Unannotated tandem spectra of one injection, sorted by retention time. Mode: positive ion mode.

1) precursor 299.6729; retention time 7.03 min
BEGIN PEAKS
86.098;10
104.108;54
112.991;23
118.921;10
125.000;11
131.002;28
136.933;28
139.033;12
148.038;5
149.012;24
150.038;4
154.940;23
158.041;4
162.946;12
163.016;9
166.064;4
167.043;10
172.952;16
180.958;14
184.073;100
185.077;7
190.963;18
192.959;5
198.968;21
210.967;15
216.978;26
217.984;5
228.977;21
240.105;7
246.984;10
296.060;5
END PEAKS

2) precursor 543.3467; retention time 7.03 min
BEGIN PEAKS
86.098;5
104.108;37
105.111;1
146.982;17
164.992;1
184.072;2
240.098;1
341.305;19
342.308;3
443.250;2
477.228;1
487.280;100
488.283;17
489.285;1
495.241;1
506.362;5
507.361;1
513.811;2
543.348;4
END PEAKS

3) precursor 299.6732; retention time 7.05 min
BEGIN PEAKS
104.108;53
112.991;16
118.919;12
125.001;18
131.001;26
136.931;20
139.031;13
149.012;15
154.942;22
158.037;7
162.947;14
172.952;21
180.957;21
183.135;7
184.073;100
190.964;13
198.968;26
210.971;11
216.980;23
228.977;25
240.102;8
246.984;12
END PEAKS

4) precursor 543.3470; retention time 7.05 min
BEGIN PEAKS
86.099;6
104.107;34
105.110;1
146.982;18
164.992;2
184.072;2
240.100;2
341.306;17
342.308;3
443.247;3
477.225;1
487.280;100
488.283;17
489.275;1
506.365;4
507.366;1
514.317;1
543.344;2
END PEAKS

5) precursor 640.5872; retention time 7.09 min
BEGIN PEAKS
86.096;5
95.087;4
104.108;2
133.087;4
184.072;59
185.076;7
186.082;3
189.076;2
211.097;4
255.230;23
283.263;100
284.267;20
311.296;29
312.297;11
341.304;13
453.362;3
455.336;16
456.344;9
459.306;3
461.323;2
495.231;2
497.351;4
524.361;3
638.393;5
640.590;32
END PEAKS

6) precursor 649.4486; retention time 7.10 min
BEGIN PEAKS
86.098;1
104.108;1
125.000;2
184.073;57
185.077;4
186.077;1
207.999;1
341.300;1
465.358;1
466.232;1
509.385;1
587.300;1
590.157;1
591.170;1
603.169;1
617.685;1
618.162;1
631.184;1
633.180;1
634.178;1
646.408;4
647.205;3
647.431;1
647.696;2
649.451;100
END PEAKS

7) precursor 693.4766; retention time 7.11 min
BEGIN PEAKS
86.098;2
184.073;100
185.075;6
311.297;2
341.305;3
511.362;3
513.358;2
549.491;3
693.478;90
END PEAKS

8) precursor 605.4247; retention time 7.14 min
BEGIN PEAKS
104.108;3
184.074;21
185.078;1
341.302;2
342.307;4
343.306;1
425.327;1
465.353;3
487.273;3
488.286;1
506.294;1
546.353;2
562.323;1
605.425;100
END PEAKS

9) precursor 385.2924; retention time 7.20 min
BEGIN PEAKS
145.103;3
385.292;100
END PEAKS

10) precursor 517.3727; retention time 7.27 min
BEGIN PEAKS
184.072;6
371.258;5
517.371;100
END PEAKS

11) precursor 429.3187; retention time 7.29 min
BEGIN PEAKS
85.032;5
124.999;5
184.072;11
387.220;6
429.318;100
END PEAKS

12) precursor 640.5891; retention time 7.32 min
BEGIN PEAKS
86.099;2
155.010;2
184.073;43
185.075;3
255.231;28
256.235;7
283.263;100
284.266;19
285.271;2
311.252;2
311.293;28
312.297;6
341.307;4
374.249;2
455.335;2
477.237;2
637.420;2
638.410;3
640.590;32
END PEAKS

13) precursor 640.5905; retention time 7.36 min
BEGIN PEAKS
105.073;2
124.997;2
146.981;2
155.015;2
184.073;35
185.077;3
255.231;36
256.233;7
270.319;2
283.262;100
284.266;17
285.270;2
311.295;29
312.296;6
341.307;3
439.343;2
452.357;2
453.357;4
454.359;1
455.339;2
585.321;2
637.428;1
640.590;35
END PEAKS

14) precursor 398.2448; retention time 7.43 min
BEGIN PEAKS
184.073;5
337.211;5
396.225;8
398.245;100
END PEAKS

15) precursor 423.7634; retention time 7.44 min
BEGIN PEAKS
85.030;100
85.103;5
86.099;5
125.000;7
144.103;9
145.102;13
163.017;9
172.948;5
184.077;11
198.967;5
247.087;6
258.045;5
331.216;9
337.210;6
351.177;6
357.239;6
359.252;5
369.301;18
371.229;8
END PEAKS

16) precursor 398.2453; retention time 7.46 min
BEGIN PEAKS
163.014;3
184.072;10
331.214;7
396.236;5
398.245;100
END PEAKS

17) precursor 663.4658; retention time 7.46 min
BEGIN PEAKS
184.072;11
185.075;1
283.262;1
309.276;1
341.307;1
477.359;2
478.363;1
663.467;100
END PEAKS

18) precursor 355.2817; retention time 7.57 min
BEGIN PEAKS
95.087;3
124.999;5
184.072;14
264.272;7
282.316;2
317.183;2
335.188;4
355.281;100
END PEAKS

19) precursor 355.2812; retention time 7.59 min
BEGIN PEAKS
98.982;4
124.998;3
184.072;19
264.267;11
265.271;6
282.314;3
303.185;7
335.193;4
355.281;100
END PEAKS

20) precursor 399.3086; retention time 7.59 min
BEGIN PEAKS
175.014;7
184.073;6
231.075;5
256.000;3
311.296;7
399.309;100
END PEAKS

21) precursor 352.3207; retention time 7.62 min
BEGIN PEAKS
81.073;7
95.087;8
125.001;27
153.126;6
184.073;100
185.072;5
264.268;36
265.274;12
303.184;6
307.303;6
END PEAKS

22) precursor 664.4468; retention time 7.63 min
BEGIN PEAKS
184.073;42
185.076;6
283.264;14
309.280;6
310.286;4
341.309;5
662.430;4
664.442;100
END PEAKS

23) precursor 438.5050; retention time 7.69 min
BEGIN PEAKS
95.088;4
163.015;3
184.072;11
438.503;100
END PEAKS

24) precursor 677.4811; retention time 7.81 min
BEGIN PEAKS
184.073;31
185.078;2
491.375;1
493.392;1
677.482;100
END PEAKS

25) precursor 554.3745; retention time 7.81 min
BEGIN PEAKS
104.106;2
184.071;8
340.313;2
505.337;2
554.374;100
END PEAKS

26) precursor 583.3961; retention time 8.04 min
BEGIN PEAKS
117.090;1
184.069;2
264.270;1
506.357;2
558.016;3
581.374;1
583.394;100
END PEAKS

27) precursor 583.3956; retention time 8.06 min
BEGIN PEAKS
184.071;2
505.334;1
558.012;2
581.355;2
583.395;100
END PEAKS

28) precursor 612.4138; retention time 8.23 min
BEGIN PEAKS
255.230;6
283.263;7
311.296;3
610.578;5
612.415;100
END PEAKS

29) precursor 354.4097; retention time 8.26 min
BEGIN PEAKS
82.067;5
86.098;4
125.000;8
184.072;35
242.284;5
264.267;19
265.270;5
354.410;100
END PEAKS

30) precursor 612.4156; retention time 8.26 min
BEGIN PEAKS
117.094;1
184.073;2
255.230;1
283.261;3
284.265;1
311.293;2
610.577;2
612.415;100
END PEAKS

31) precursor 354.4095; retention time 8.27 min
BEGIN PEAKS
125.000;4
130.161;5
184.073;15
185.076;3
242.279;3
264.268;15
265.271;2
354.409;100
END PEAKS

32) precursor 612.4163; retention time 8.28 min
BEGIN PEAKS
184.074;2
255.232;2
283.264;3
284.264;1
311.290;2
331.209;1
389.255;1
447.296;1
505.345;1
612.415;100
END PEAKS

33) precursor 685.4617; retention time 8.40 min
BEGIN PEAKS
184.072;9
311.295;17
312.302;4
398.362;5
682.599;3
682.638;7
685.461;100
END PEAKS

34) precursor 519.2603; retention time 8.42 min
BEGIN PEAKS
184.071;14
516.407;4
517.435;4
519.262;100
END PEAKS

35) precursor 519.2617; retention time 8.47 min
BEGIN PEAKS
184.072;5
363.171;2
516.352;3
516.393;4
517.341;4
519.260;100
END PEAKS

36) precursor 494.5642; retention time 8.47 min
BEGIN PEAKS
441.218;4
494.566;100
END PEAKS

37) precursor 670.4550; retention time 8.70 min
BEGIN PEAKS
117.092;1
184.073;2
281.238;1
283.260;9
284.267;6
309.275;4
310.279;4
311.291;4
312.298;1
389.248;1
445.294;1
447.296;1
505.332;1
621.416;1
667.428;1
667.599;4
668.391;1
668.612;4
668.751;1
670.456;100
END PEAKS

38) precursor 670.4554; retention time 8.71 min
BEGIN PEAKS
117.088;1
175.132;1
184.072;2
186.124;1
283.263;8
284.265;3
285.266;1
309.276;6
310.279;4
311.291;3
312.297;2
331.206;1
389.245;1
447.293;2
448.291;1
563.376;1
621.421;1
666.602;1
667.413;1
667.609;2
668.438;1
668.621;1
670.456;100
END PEAKS

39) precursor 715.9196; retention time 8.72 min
BEGIN PEAKS
125.001;3
126.055;11
138.055;6
144.066;4
168.065;3
184.072;100
185.077;4
186.073;6
204.085;11
239.234;3
252.273;2
264.267;16
265.272;5
282.282;4
306.274;3
311.289;2
520.504;6
521.512;2
575.503;28
576.508;13
577.511;4
713.485;2
END PEAKS

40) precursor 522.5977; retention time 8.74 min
BEGIN PEAKS
184.073;5
479.264;3
520.585;10
522.597;100
END PEAKS

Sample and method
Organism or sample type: Mus musculus
Instrument: impact
Preparation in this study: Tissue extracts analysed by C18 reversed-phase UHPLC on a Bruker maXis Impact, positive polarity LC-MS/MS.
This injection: method: C18 RP-UHPLC positive maXis Impact; material: uterus; treatment: Candida colonization
Repository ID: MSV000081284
